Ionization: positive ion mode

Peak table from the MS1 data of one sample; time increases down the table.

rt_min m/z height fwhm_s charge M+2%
14.49 419.344 5.5e1 17 - -
14.49 453.419 4.1e1 8 - -
14.49 499.412 3.2e1 5 - -
14.50 482.412 9.9e1 10 - -
14.50 484.394 8.7e1 11 - -
14.50 379.305 3.8e1 5 - -
14.50 584.476 3.8e1 4 - -
14.50 661.239 3.2e1 7 - -
14.51 452.410 9.6e1 7 - -
14.51 427.390 5.6e1 10 - -
14.51 399.310 3.4e1 3 - -
14.51 459.358 3.3e1 5 - -
14.51 409.364 3.3e1 4 - -
14.52 530.454 5.1e1 9 - -
14.53 556.462 5.3e1 7 - -
14.53 477.422 5.1e1 18 - -
14.53 519.476 3.6e1 5 - -
14.53 436.375 3.5e1 3 - -
14.53 145.956 3.4e1 7 - -
14.53 601.490 3.3e1 4 - -
14.53 524.515 3.0e1 8 - -
14.54 466.428 6.6e1 3 - -
14.54 540.449 5.1e1 6 - -
14.54 498.401 4.9e1 9 - -
14.54 335.278 4.3e1 4 - -
14.54 504.449 3.6e1 7 - -
14.55 439.400 3.5e1 3 - -
14.55 598.476 3.1e1 5 - -
14.55 463.400 3.1e1 2 - -
14.56 658.513 8.4e1 3 - -
14.56 659.540 4.6e1 8 - -
14.57 335.284 4.3e1 6 - -
14.57 548.504 4.0e1 10 - -
14.57 515.438 3.9e1 6 - -
14.57 644.503 3.8e1 4 - -
14.57 538.535 3.3e1 8 - -
14.58 475.411 9.6e1 10 - -
14.58 484.387 8.7e1 6 - -
14.58 466.438 7.4e1 3 - -
14.58 702.551 5.8e1 5 - -
14.58 464.426 5.3e1 16 - -
14.58 367.190 4.7e1 6 - -
14.58 481.446 4.4e1 3 - -
14.58 562.518 3.6e1 4 - -
14.59 427.379 5.5e1 3 - -
14.59 600.470 4.4e1 7 - -
14.59 503.434 4.3e1 6 - -
14.59 473.379 3.9e1 3 - -
14.60 476.419 6.1e1 5 - -
14.60 760.592 3.0e1 3 - -
14.60 256.267 1.7e2 5 - -
14.60 542.436 4.9e1 4 - -
14.60 616.484 4.4e1 6 - -
14.60 499.408 3.4e1 11 - -
14.61 410.353 6.7e1 15 - -
14.61 571.481 6.0e1 7 - -
14.61 527.437 5.8e1 10 - -
14.61 533.486 3.1e1 4 - -
14.62 506.465 4.8e1 13 - -
14.62 518.462 4.7e1 8 - -
14.62 463.401 4.1e1 4 - -
14.63 584.482 5.9e1 7 - -
14.63 520.484 4.1e1 3 - -
14.63 411.357 4.1e1 10 - -
14.64 478.432 7.9e1 4 - -
14.64 401.291 4.7e1 8 - -
14.64 487.383 4.6e1 8 - -
14.64 590.555 3.4e1 7 - -
14.64 672.524 3.1e1 9 - -
14.65 427.388 6.4e1 5 - -
14.65 494.469 4.9e1 9 - -
14.65 450.407 4.8e1 9 - -
14.65 550.526 3.8e1 5 - -
14.65 165.993 3.5e1 18 - -
14.66 637.318 9.7e1 3 - -
14.66 481.453 5.5e1 6 - -
14.66 571.475 5.3e1 7 - -
14.66 445.338 4.7e1 4 - -
14.66 423.353 4.6e1 8 - -
14.66 604.580 3.4e1 8 - -
14.66 716.544 3.3e1 4 - -
14.66 139.926 3.2e1 23 - -
14.67 480.454 6.5e1 13 - -
14.67 284.914 4.9e1 7 - -
14.67 601.498 3.9e1 4 - -
14.68 479.434 5.3e1 16 - -
14.68 556.446 5.1e1 7 - -
14.68 746.567 5.1e1 6 - -
14.68 453.418 5.0e1 11 - -
14.68 790.605 3.8e1 3 - -
14.68 568.564 3.8e1 6 - -
14.68 558.483 3.1e1 4 - -
14.69 529.455 9.4e1 11 - -
14.69 658.526 8.5e1 7 - -
14.69 491.432 4.8e1 4 - -
14.69 520.470 4.5e1 3 - -
14.69 534.493 3.8e1 6 - -
14.69 510.500 3.1e1 5 - -
14.70 637.305 1.1e2 5 1 -
14.70 504.449 5.3e1 7 - -
14.70 654.345 3.5e1 5 1 -
14.71 562.527 4.5e1 4 - -
14.71 184.988 1.5e2 57 - -
14.71 570.468 1.0e2 23 - -
14.71 465.400 5.7e1 4 - -
14.71 335.279 4.6e1 9 - -
14.71 502.431 4.4e1 3 - -
14.72 438.390 8.0e1 12 - -
14.72 464.418 7.4e1 21 - -
14.72 501.403 4.3e1 4 - -
14.72 576.549 4.1e1 4 - -
14.72 145.956 3.4e1 5 - -
14.72 407.338 3.0e1 9 - -
14.73 475.409 9.8e1 4 - -
14.73 443.341 5.0e1 7 - -
14.73 395.345 3.2e1 9 - -
14.73 500.417 3.1e1 7 - -
14.74 410.358 7.3e1 10 - -
14.74 480.451 6.9e1 4 - -
14.74 746.575 5.1e1 5 - -
14.75 475.416 9.9e1 10 - -
14.75 491.440 5.7e1 6 - -
14.75 503.427 5.4e1 5 - -
14.75 477.415 4.9e1 5 - -
14.75 521.482 4.4e1 5 - -
14.75 538.533 4.0e1 4 - -
14.75 436.386 3.8e1 7 - -
14.75 174.963 3.6e1 5 - -
14.75 379.305 3.4e1 4 - -
14.75 453.789 3.0e1 13 - -
14.76 542.449 5.4e1 5 - -
14.76 540.457 5.1e1 7 - -
14.76 547.492 4.7e1 5 - -
14.76 401.286 4.5e1 5 - -
14.76 379.313 4.1e1 8 - -
14.76 409.355 4.0e1 6 - -
14.76 511.505 3.0e1 3 - -
14.76 243.888 6.5e1 27 - -
14.76 537.514 3.5e1 8 - -
14.77 452.413 9.1e1 15 - -
14.77 451.396 5.2e1 7 - -
14.77 422.365 4.1e1 3 - -
14.78 531.470 5.5e1 8 - -
14.78 585.494 4.4e1 5 - -
14.78 380.327 3.7e1 5 - -
14.78 605.562 3.4e1 3 - -
14.79 476.427 7.0e1 7 - -
14.79 572.456 6.9e1 11 - -
14.79 449.383 4.4e1 22 - -
14.79 448.383 3.9e1 12 - -
14.80 465.417 6.7e1 9 - -
14.80 454.380 6.5e1 3 - -
14.80 672.535 4.3e1 5 - -
14.80 547.484 4.3e1 3 - -
14.81 454.409 1.1e2 6 - -
14.81 465.409 6.7e1 9 - -
14.81 550.509 5.8e1 6 - -
14.81 622.626 4.4e1 6 - -
14.81 437.389 3.9e1 4 - -
14.81 582.581 3.3e1 7 - -
14.81 142.990 3.2e1 3 - -
14.82 526.438 1.0e2 23 1 -
14.82 270.282 1.0e2 4 - -
14.82 467.430 6.7e1 4 - -
14.82 746.566 6.1e1 6 - -
14.82 584.485 5.1e1 3 - -
14.82 515.429 4.9e1 13 - -
14.82 535.498 4.5e1 8 - -
14.82 548.509 7.6e1 14 - -
14.82 556.451 5.9e1 5 - -
14.82 396.337 5.2e1 8 - -
14.82 423.357 5.2e1 7 - -
14.82 552.546 4.9e1 4 - -
14.82 574.534 4.1e1 3 - -
14.82 469.455 4.1e1 6 - -
14.82 461.382 4.1e1 7 - -
14.82 436.375 3.9e1 5 - -
14.82 470.470 3.0e1 6 - -
14.83 549.516 4.5e1 5 - -
14.83 538.539 3.9e1 4 - -
14.83 394.354 3.8e1 5 - -
14.83 659.529 3.5e1 5 - -
14.84 475.411 1.3e2 9 - -
14.84 424.372 6.6e1 9 - -
14.84 540.449 6.3e1 5 - -
14.84 519.464 5.5e1 3 - -
14.85 480.456 8.5e1 8 - -
14.85 490.435 6.5e1 11 - -
14.85 456.452 5.6e1 9 - -
14.85 145.958 4.4e1 8 - -
14.85 616.487 3.8e1 4 - -
14.86 492.459 7.8e1 5 - -
14.86 503.435 6.4e1 12 - -
14.86 504.454 6.2e1 4 - -
14.86 571.476 5.3e1 8 - -
14.86 523.492 5.1e1 5 - -
14.86 463.400 4.7e1 9 - -
14.86 447.368 4.4e1 4 - -
14.86 513.413 4.1e1 3 - -
14.86 555.459 3.9e1 4 - -
14.87 512.422 8.6e1 23 - -
14.87 546.493 5.7e1 7 - -
14.87 562.531 5.6e1 5 - -
14.87 634.629 3.7e1 10 - -
14.87 567.560 3.4e1 5 - -
14.87 508.483 7.1e1 9 - -
14.87 527.437 6.4e1 5 - -
14.87 408.362 5.3e1 10 - -
14.87 535.489 5.3e1 3 - -
14.87 545.472 4.9e1 3 - -
14.87 349.279 4.3e1 4 - -
14.87 540.552 3.7e1 5 - -
14.87 435.369 3.7e1 9 - -
14.87 588.545 3.5e1 3 - -
14.87 440.435 3.4e1 4 - -
14.87 579.564 3.2e1 10 - -
14.87 624.635 3.2e1 6 - -
14.88 492.449 8.6e1 4 - -
14.88 478.438 7.9e1 28 - -
14.88 518.462 6.5e1 12 - -
14.88 245.886 3.6e1 7 - -
14.88 582.600 3.5e1 8 - -
14.89 547.488 4.9e1 7 - -
14.89 603.531 4.4e1 5 - -
14.89 449.385 4.3e1 5 - -
14.89 515.434 4.2e1 4 - -
14.89 457.354 3.7e1 12 - -
14.90 467.438 5.7e1 6 - -
14.90 566.556 5.2e1 7 - -
14.90 560.515 4.6e1 4 - -
14.90 602.554 4.2e1 3 - -
14.90 415.302 4.1e1 13 - -
14.90 471.369 3.2e1 10 - -
14.91 438.393 8.9e1 8 - -
14.91 514.419 4.4e1 4 - -
14.91 470.472 4.1e1 3 - -
14.91 380.332 4.1e1 6 - -
14.91 436.382 3.7e1 9 - -
14.91 409.349 3.7e1 6 - -
14.92 466.434 9.6e1 16 - -
14.92 521.474 6.7e1 7 - -
14.92 532.478 6.6e1 4 - -
14.92 461.386 5.9e1 10 - -
14.92 558.491 5.6e1 2 - -
14.92 537.504 5.4e1 8 - -
14.92 604.580 5.1e1 4 - -
14.92 396.344 4.9e1 6 - -
14.92 632.616 4.2e1 4 - -
14.92 644.491 3.4e1 4 - -
14.93 468.432 1.1e2 3 - -
14.93 530.472 8.1e1 5 - -
14.93 520.487 8.1e1 11 - -
14.93 702.537 7.3e1 5 - -
14.93 510.480 6.6e1 4 - -
14.93 562.517 5.7e1 3 - -
14.93 672.520 3.3e1 4 - -
14.93 431.330 3.0e1 5 - -
14.93 476.421 8.0e1 18 - -
14.93 265.255 6.2e1 11 - -
14.93 483.460 5.3e1 3 - -
14.93 646.631 3.6e1 5 - -
14.93 139.928 3.2e1 9 - -
14.93 526.543 3.2e1 6 - -
14.94 451.393 5.1e1 6 - -
14.94 578.562 4.5e1 6 - -
14.94 422.360 4.3e1 5 - -
14.95 494.466 8.9e1 7 - -
14.95 495.464 6.7e1 6 - -
14.95 489.421 6.6e1 5 - -
14.96 419.352 9.2e1 4 - -
14.96 223.992 7.5e1 23 - -
14.96 424.365 6.9e1 5 - -
14.96 495.469 6.6e1 19 - -
14.96 464.424 6.4e1 6 - -
14.96 540.457 5.8e1 9 - -
14.96 442.439 4.1e1 15 - -
14.96 439.396 3.9e1 3 - -
14.96 429.314 3.5e1 7 - -
14.96 583.500 3.4e1 5 - -
14.97 614.491 1.1e2 6 - -
14.97 492.457 9.8e1 8 - -
14.97 541.448 5.2e1 5 - -
14.97 558.499 4.4e1 4 - -
14.97 462.401 4.0e1 5 - -
14.98 658.518 9.4e1 26 - -
14.98 410.358 7.5e1 4 - -
14.98 571.474 7.1e1 11 - -
14.98 335.281 6.3e1 16 - -
14.98 536.507 6.1e1 11 - -
14.98 746.575 5.7e1 14 - -
14.98 563.525 5.0e1 3 - -
14.98 409.359 4.6e1 8 - -
14.98 605.566 4.2e1 5 - -
14.98 540.549 4.1e1 3 - -
14.98 426.396 3.9e1 9 - -
14.98 357.265 3.9e1 11 - -
14.98 182.963 1.1e2 8 1 -
14.98 615.506 7.0e1 19 - -
14.98 489.413 6.8e1 7 - -
14.98 499.403 5.8e1 4 - -
14.98 366.322 5.6e1 20 - -
14.98 380.337 5.4e1 5 - -
14.98 618.593 4.8e1 9 - -
14.98 488.418 4.7e1 8 - -
14.98 156.993 3.6e1 26 - -
14.98 377.325 3.0e1 6 - -
14.99 572.461 1.3e2 7 - -
14.99 514.437 4.7e1 5 - -
14.99 412.383 3.4e1 5 - -
15.00 419.345 8.6e1 18 - -
15.00 546.489 7.4e1 7 - -
15.00 642.541 7.3e1 7 - -
15.00 521.484 6.5e1 5 - -
15.00 517.448 6.5e1 16 - -
15.00 463.404 6.3e1 11 - -
15.00 513.422 6.3e1 6 - -
15.00 516.454 6.2e1 9 - -
15.00 560.512 5.2e1 4 - -
15.00 450.402 4.9e1 23 - -
15.00 602.565 4.8e1 4 - -
15.00 608.608 4.4e1 17 - -
15.00 699.597 3.9e1 6 - -
15.00 703.539 3.5e1 4 - -
15.00 441.345 3.5e1 4 - -
15.01 454.409 1.4e2 8 - -
15.01 526.430 1.1e2 4 - -
15.01 620.593 6.1e1 5 - -
15.01 537.508 5.6e1 4 - -
15.01 602.550 5.2e1 5 - -
15.01 569.473 3.6e1 7 - -
15.01 660.509 3.6e1 5 - -
15.02 481.450 8.2e1 7 - -
15.02 508.488 7.7e1 6 - -
15.02 542.452 7.4e1 4 - -
15.02 524.500 6.1e1 8 - -
15.02 456.453 5.9e1 7 - -
15.02 379.303 4.6e1 4 - -
15.02 409.353 4.3e1 4 - -
15.02 486.384 3.7e1 4 - -
15.03 530.465 9.0e1 7 - -
15.03 531.468 8.5e1 7 - -
15.03 503.429 7.0e1 8 - -
15.03 502.429 6.4e1 7 - -
15.03 380.327 5.2e1 4 - -
15.03 686.544 4.6e1 6 - -
15.03 517.440 8.4e1 3 - -
15.03 423.352 7.3e1 12 - -
15.03 534.502 7.1e1 4 - -
15.03 397.350 4.4e1 4 - -
15.03 540.558 3.5e1 4 - -
15.03 156.996 3.3e1 4 - -
15.04 520.477 9.8e1 7 - -
15.04 502.439 6.4e1 10 - -
15.04 552.547 5.9e1 8 - -
15.04 425.383 4.7e1 4 - -
15.04 632.601 4.4e1 3 - -
15.04 703.553 4.3e1 9 - -
15.05 522.495 9.4e1 11 - -
15.05 532.482 9.4e1 4 - -
15.05 445.331 7.3e1 6 - -
15.05 557.475 7.0e1 5 - -
15.05 578.564 6.3e1 6 - -
15.05 584.482 6.0e1 3 - -
15.05 544.486 5.5e1 5 - -
15.05 575.518 5.0e1 7 - -
15.05 583.499 4.6e1 5 - -
15.06 149.957 9.4e1 11 - -
15.06 469.442 8.2e1 4 - -
15.06 512.417 8.0e1 11 - -
15.06 424.372 7.8e1 7 - -
15.06 354.320 7.1e1 5 - -
15.06 538.521 6.6e1 9 - -
15.06 541.462 6.1e1 4 - -
15.06 543.455 5.6e1 12 - -
15.06 439.401 5.4e1 5 - -
15.06 449.386 5.4e1 7 - -
15.06 616.475 5.3e1 7 - -
15.06 145.958 5.2e1 8 - -
15.06 448.385 5.0e1 5 - -
15.06 760.563 3.4e1 4 - -
15.06 716.558 3.2e1 4 - -
15.07 492.450 1.0e2 6 - -
15.07 534.498 9.0e1 5 - -
15.07 464.416 6.8e1 8 - -
15.07 547.484 6.3e1 4 - -
15.07 437.381 6.0e1 4 - -
15.07 606.586 5.2e1 7 - -
15.07 581.567 4.4e1 4 - -
15.07 834.618 3.5e1 8 - -
15.08 537.504 8.2e1 7 - -
15.08 481.452 7.6e1 3 - -
15.08 580.581 6.9e1 12 - -
15.08 453.417 6.5e1 17 - -
15.08 559.493 4.9e1 9 - -
15.08 494.812 4.2e1 8 - -
15.08 671.572 3.4e1 13 - -
15.09 468.433 1.3e2 2 - -
15.09 466.431 1.2e2 7 - -
15.09 419.353 1.1e2 10 - -
15.09 591.549 5.6e1 5 - -
